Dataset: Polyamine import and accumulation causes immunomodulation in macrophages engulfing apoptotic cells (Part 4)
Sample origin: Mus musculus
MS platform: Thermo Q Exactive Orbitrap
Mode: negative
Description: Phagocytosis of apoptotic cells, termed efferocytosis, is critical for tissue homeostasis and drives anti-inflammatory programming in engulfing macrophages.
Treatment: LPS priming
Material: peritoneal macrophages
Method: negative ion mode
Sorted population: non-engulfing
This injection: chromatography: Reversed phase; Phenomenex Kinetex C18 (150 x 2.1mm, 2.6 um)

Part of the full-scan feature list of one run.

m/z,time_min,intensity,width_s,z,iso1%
154.935,4.37,7.5e3,20,-,-
254.960,4.37,1.7e4,25,-,-
124.003,4.38,1.8e4,12,-,-
149.054,4.38,7.8e3,4,-,-
139.002,4.40,9.6e3,27,-,-
111.038,4.40,7.9e3,11,-,-
155.106,4.40,7.1e3,6,-,-
112.988,4.41,1.2e4,4,-,-
103.016,4.41,1.0e4,9,-,-
125.042,4.42,1.2e4,15,-,-
205.072,4.42,6.3e3,6,-,-
164.977,4.42,6.9e3,9,-,-
138.889,4.42,6.4e3,7,-,-
127.005,4.42,6.4e3,2,-,-
138.018,4.43,2.5e4,11,-,-
112.988,4.43,1.4e4,4,-,-
103.017,4.43,1.2e4,19,-,-
200.944,4.43,8.0e3,9,-,-
256.846,4.43,6.8e3,3,-,-
135.066,4.45,6.8e3,2,-,-
155.106,4.47,6.6e3,13,-,-
93.995,4.47,5.4e3,6,-,-
147.055,4.48,7.5e3,23,-,-
213.185,4.48,6.5e3,5,-,-
129.065,4.48,6.1e3,3,-,-
126.995,4.48,7.3e3,6,-,-
107.037,4.48,6.6e3,2,-,-
177.040,4.48,6.1e3,4,-,-
94.982,4.50,7.6e3,8,-,-
144.073,4.51,8.0e3,4,-,-
186.076,4.52,6.2e3,8,-,-
124.002,4.53,1.8e4,11,-,-
136.961,4.54,6.3e3,7,-,-
123.044,4.54,5.1e3,4,-,-
121.059,4.54,6.2e3,8,-,-
138.055,4.56,8.0e3,9,-,-
126.066,4.56,7.3e3,4,-,-
167.056,4.56,6.2e3,7,-,-
244.874,4.56,5.7e3,5,-,-
273.883,4.57,5.9e3,4,-,-
68.997,4.57,6.8e3,5,-,-
214.939,4.58,8.2e3,11,-,-
124.998,4.60,6.0e3,7,-,-
128.958,4.60,5.9e3,4,-,-
256.846,4.62,6.3e3,11,-,-
138.018,4.63,2.3e4,5,-,-
242.872,4.63,7.2e3,3,-,-
136.961,4.63,6.4e3,4,-,-
147.030,4.63,6.7e3,2,-,-
176.034,4.63,5.0e3,6,-,-
116.932,4.64,3.1e4,18,-,-
201.905,4.64,8.1e3,23,-,-
111.038,4.64,7.0e3,3,-,-
196.894,4.64,6.9e3,8,-,-
109.022,4.64,6.6e3,6,-,-
170.045,4.64,6.2e3,4,-,-
116.924,4.65,3.1e4,12,-,-
83.995,4.66,8.8e3,4,-,-
239.871,4.66,5.9e3,7,-,-
88.998,4.67,6.6e3,3,-,-
123.044,4.67,6.5e3,5,-,-
154.989,4.68,6.9e3,4,-,-
107.037,4.68,6.1e3,5,-,-
135.038,4.69,8.4e3,12,-,-
214.939,4.69,6.8e3,4,-,-
166.024,4.69,5.1e3,3,-,-
86.006,4.69,7.7e3,24,-,-
154.935,4.69,6.9e3,10,-,-
116.932,4.70,2.8e4,18,-,-
118.991,4.70,6.1e3,6,-,-
136.897,4.71,7.2e3,4,-,-
149.023,4.71,6.9e3,14,-,-
143.020,4.71,6.9e3,6,-,-
205.072,4.71,6.2e3,12,-,-
200.944,4.72,8.4e3,10,-,-
146.071,4.72,8.2e3,20,-,-
244.874,4.72,7.9e3,7,-,-
154.995,4.72,6.1e3,8,-,-
112.022,4.72,6.0e3,4,-,-
165.077,4.72,6.0e3,4,-,-
213.185,4.72,5.8e3,6,-,-
138.889,4.72,7.2e3,10,-,-
66.016,4.72,5.5e3,5,-,-
155.106,4.73,5.6e3,5,-,-
117.931,4.74,5.9e3,13,-,-
161.011,4.75,6.1e3,6,-,-
118.968,4.75,4.7e3,5,-,-
137.046,4.76,1.3e4,32,-,-
100.990,4.76,7.8e3,19,-,-
154.974,4.76,7.4e3,8,-,-
109.035,4.76,6.8e3,10,-,-
256.846,4.77,8.0e3,12,-,-
160.953,4.77,6.7e3,4,-,-
138.018,4.78,2.0e4,6,-,-
187.061,4.78,7.3e3,4,-,-
116.985,4.79,6.9e3,10,-,-
505.987,4.79,6.8e3,5,-,-
248.960,4.79,6.2e3,3,-,-
129.004,4.79,6.2e3,7,-,-
123.044,4.79,5.7e3,3,-,-
